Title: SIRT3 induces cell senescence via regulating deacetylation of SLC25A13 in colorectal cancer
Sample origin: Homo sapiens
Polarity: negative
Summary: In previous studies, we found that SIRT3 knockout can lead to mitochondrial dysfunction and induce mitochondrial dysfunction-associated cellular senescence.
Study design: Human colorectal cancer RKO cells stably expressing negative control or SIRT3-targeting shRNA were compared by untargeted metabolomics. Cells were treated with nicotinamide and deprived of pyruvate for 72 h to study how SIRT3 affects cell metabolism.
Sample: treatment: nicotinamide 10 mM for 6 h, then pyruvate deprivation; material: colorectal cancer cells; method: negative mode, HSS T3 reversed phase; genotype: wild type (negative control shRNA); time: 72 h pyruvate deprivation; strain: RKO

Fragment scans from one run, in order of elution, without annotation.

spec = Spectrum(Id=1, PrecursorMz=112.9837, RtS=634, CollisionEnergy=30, ms2=[(112.9837,4),(97.9292,3),(85.0276,8),(72.0070,2),(71.0232,3),(69.0326,7),(68.9939,100)])

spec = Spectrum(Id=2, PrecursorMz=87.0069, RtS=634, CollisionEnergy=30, ms2=[(87.0069,100),(82.9745,2),(59.0120,3)])

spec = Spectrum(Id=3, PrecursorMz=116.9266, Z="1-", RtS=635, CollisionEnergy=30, ms2=[(116.9267,100),(100.9242,2),(99.9240,14),(99.0067,1),(73.0277,7)])

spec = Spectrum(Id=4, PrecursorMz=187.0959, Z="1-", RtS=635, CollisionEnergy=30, ms2=[(187.0956,79),(169.0850,3),(160.0493,3),(159.8770,34),(143.1053,4),(141.8663,52),(126.0988,6),(125.0953,100),(116.9265,4),(115.9190,7),(99.9467,4),(99.9239,10),(97.0639,5),(61.9866,14),(59.0121,9)])

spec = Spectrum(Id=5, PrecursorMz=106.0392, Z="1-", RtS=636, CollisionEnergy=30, ms2=[(106.0392,100),(65.9966,2),(65.0128,20),(64.0175,10),(64.0048,2)])

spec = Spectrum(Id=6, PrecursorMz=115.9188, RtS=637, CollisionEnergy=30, ms2=[(115.9189,100),(99.9239,71),(99.0068,3),(73.0277,31)])

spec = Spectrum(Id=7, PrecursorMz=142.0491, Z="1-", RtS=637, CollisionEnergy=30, ms2=[(142.0491,100),(116.0240,5),(99.0431,16),(71.0298,4),(63.0186,3)])

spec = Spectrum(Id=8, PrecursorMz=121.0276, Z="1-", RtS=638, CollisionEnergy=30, ms2=[(121.0276,100),(108.0198,1),(94.0279,16),(80.0487,1),(79.0283,1),(67.0284,1),(66.0330,1)])

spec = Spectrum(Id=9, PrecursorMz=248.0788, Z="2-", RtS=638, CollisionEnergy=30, ms2=[(248.0786,100),(202.9268,1),(200.4986,2),(191.0079,1),(184.9995,1),(184.5027,7),(184.0001,23),(176.9921,2),(99.9236,1),(96.8404,1),(96.8338,3),(79.9557,1),(61.9866,4)])

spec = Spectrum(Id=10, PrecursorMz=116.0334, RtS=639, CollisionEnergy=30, ms2=[(116.0336,5),(99.9239,100),(99.0067,4),(89.0126,2),(74.0229,4),(73.0277,44)])

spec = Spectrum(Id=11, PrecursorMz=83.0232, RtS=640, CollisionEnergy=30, ms2=[(83.0232,100),(82.9523,8)])

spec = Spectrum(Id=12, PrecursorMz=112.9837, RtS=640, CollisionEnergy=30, ms2=[(112.9838,7),(97.9294,4),(86.0229,2),(85.0275,8),(72.0071,6),(71.0231,3),(69.0327,9),(68.9940,100)])

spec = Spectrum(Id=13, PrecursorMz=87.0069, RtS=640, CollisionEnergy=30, ms2=[(87.0069,100),(75.9926,2),(59.9834,2),(59.0120,4)])

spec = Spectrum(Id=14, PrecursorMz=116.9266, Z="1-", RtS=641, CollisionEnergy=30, ms2=[(116.9266,100),(100.9240,2),(99.9239,14),(99.0067,1),(73.0277,5)])

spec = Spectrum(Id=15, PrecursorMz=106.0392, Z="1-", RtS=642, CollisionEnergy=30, ms2=[(106.0392,100),(65.9967,2),(65.0127,19),(64.0175,10)])

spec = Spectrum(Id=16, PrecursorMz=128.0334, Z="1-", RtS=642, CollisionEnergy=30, ms2=[(128.0334,100),(101.0225,3),(85.0276,10),(84.0435,1),(82.0279,1)])

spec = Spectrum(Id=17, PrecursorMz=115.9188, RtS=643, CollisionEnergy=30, ms2=[(115.9189,100),(99.9239,65),(73.0277,19)])

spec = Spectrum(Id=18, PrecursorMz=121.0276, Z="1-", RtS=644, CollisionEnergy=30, ms2=[(121.0276,100),(108.0197,1),(95.0231,1),(94.0280,17),(93.0328,1),(79.0282,1),(67.0284,1),(66.0331,1),(65.9967,1)])

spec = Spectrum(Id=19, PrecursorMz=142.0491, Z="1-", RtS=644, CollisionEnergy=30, ms2=[(142.0490,100),(125.0585,3),(114.0542,7),(100.0393,6),(99.0793,5),(99.0430,7),(98.0592,4),(78.9166,4),(71.0321,4)])

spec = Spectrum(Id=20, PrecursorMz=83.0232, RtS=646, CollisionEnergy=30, ms2=[(83.0479,1),(83.0232,100),(82.9523,13)])

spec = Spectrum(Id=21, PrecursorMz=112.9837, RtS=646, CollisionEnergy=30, ms2=[(112.9838,7),(97.9293,3),(85.0276,10),(69.0327,7),(68.9940,100)])

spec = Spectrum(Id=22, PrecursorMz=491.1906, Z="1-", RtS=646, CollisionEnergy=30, ms2=[(150.0624,7),(149.0589,100),(105.0689,3),(78.9571,4)])

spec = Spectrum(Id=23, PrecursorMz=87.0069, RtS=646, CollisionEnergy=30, ms2=[(87.0069,100),(69.7948,2),(67.7217,32),(59.0119,2)])

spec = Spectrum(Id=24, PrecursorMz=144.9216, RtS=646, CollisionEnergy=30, ms2=[(118.0393,51),(116.9189,7),(115.9189,59),(102.9217,3),(102.0619,3),(102.0544,5),(102.0329,19),(101.0589,100),(100.9317,11),(99.0796,7),(99.0435,4),(83.1189,3),(83.0484,90),(81.0327,13),(77.0125,3)])

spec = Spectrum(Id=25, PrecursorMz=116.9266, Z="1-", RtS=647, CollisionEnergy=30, ms2=[(116.9266,100),(100.9242,2),(99.9239,15),(99.0070,1),(73.0277,5)])

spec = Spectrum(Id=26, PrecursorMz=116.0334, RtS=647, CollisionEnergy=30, ms2=[(116.0336,6),(100.9242,3),(99.9239,100),(99.0069,3),(74.0229,4),(73.0277,37)])

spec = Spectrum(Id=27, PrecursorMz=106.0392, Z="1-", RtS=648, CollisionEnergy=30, ms2=[(106.0392,100),(65.9967,2),(65.0128,20),(64.0175,10),(64.0048,1)])

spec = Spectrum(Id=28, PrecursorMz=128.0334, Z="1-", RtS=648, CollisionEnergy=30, ms2=[(128.0334,100),(101.0223,3),(85.0277,8),(82.0278,2)])

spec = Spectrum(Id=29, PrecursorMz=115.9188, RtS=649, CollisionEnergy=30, ms2=[(115.9189,100),(99.9239,58),(74.0227,2),(73.0277,16)])

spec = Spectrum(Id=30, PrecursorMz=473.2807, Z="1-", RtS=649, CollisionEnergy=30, ms2=[(473.2807,100),(325.1838,1),(277.2163,1),(205.1591,1)])

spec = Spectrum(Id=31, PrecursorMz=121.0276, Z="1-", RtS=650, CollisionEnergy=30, ms2=[(121.0276,100),(108.0198,1),(95.0235,1),(94.0280,17),(67.0283,1),(66.0331,1)])

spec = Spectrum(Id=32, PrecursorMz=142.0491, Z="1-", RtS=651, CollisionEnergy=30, ms2=[(142.0491,100),(115.0283,5),(114.0542,6),(113.9246,4),(100.0383,5),(99.0433,9),(88.0513,4),(78.9093,4),(65.0857,3)])

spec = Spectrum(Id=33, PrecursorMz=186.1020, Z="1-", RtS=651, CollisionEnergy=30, ms2=[(186.1018,100),(170.0705,7),(160.0491,2),(145.0747,2),(142.0942,1),(142.0846,1),(125.0953,40),(123.0798,1),(121.0503,4),(114.0541,2),(99.9237,3),(97.0639,2),(59.0120,4)])

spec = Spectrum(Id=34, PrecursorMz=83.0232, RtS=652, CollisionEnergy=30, ms2=[(83.0485,1),(83.0232,100),(82.9523,9)])

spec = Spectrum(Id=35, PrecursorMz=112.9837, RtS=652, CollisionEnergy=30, ms2=[(112.9837,5),(97.9296,6),(85.0276,7),(72.0071,2),(69.0328,7),(68.9939,100)])

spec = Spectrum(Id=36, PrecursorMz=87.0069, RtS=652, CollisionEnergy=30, ms2=[(87.0069,100),(60.9878,2),(59.0120,5),(52.9410,2)])

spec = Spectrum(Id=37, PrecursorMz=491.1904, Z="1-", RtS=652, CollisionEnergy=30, ms2=[(150.0625,6),(149.0590,100),(105.0692,3),(78.9572,4)])

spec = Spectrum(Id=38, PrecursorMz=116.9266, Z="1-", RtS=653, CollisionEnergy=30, ms2=[(116.9266,100),(100.9239,2),(99.9239,15),(73.0277,5)])

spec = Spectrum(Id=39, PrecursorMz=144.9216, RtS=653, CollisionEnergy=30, ms2=[(118.0392,75),(116.9188,7),(115.9189,78),(102.0626,4),(102.0537,4),(102.0331,16),(101.9501,8),(101.0590,100),(100.9317,17),(99.9237,7),(99.0797,7),(84.0516,7),(83.0484,98),(81.0327,6),(74.0230,5),(59.0117,4)])

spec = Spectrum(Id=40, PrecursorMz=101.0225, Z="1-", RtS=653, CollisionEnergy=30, ms2=[(101.0226,100),(74.0229,26),(73.0275,35),(61.9865,42),(59.0120,21),(58.0281,20),(57.0329,62)])
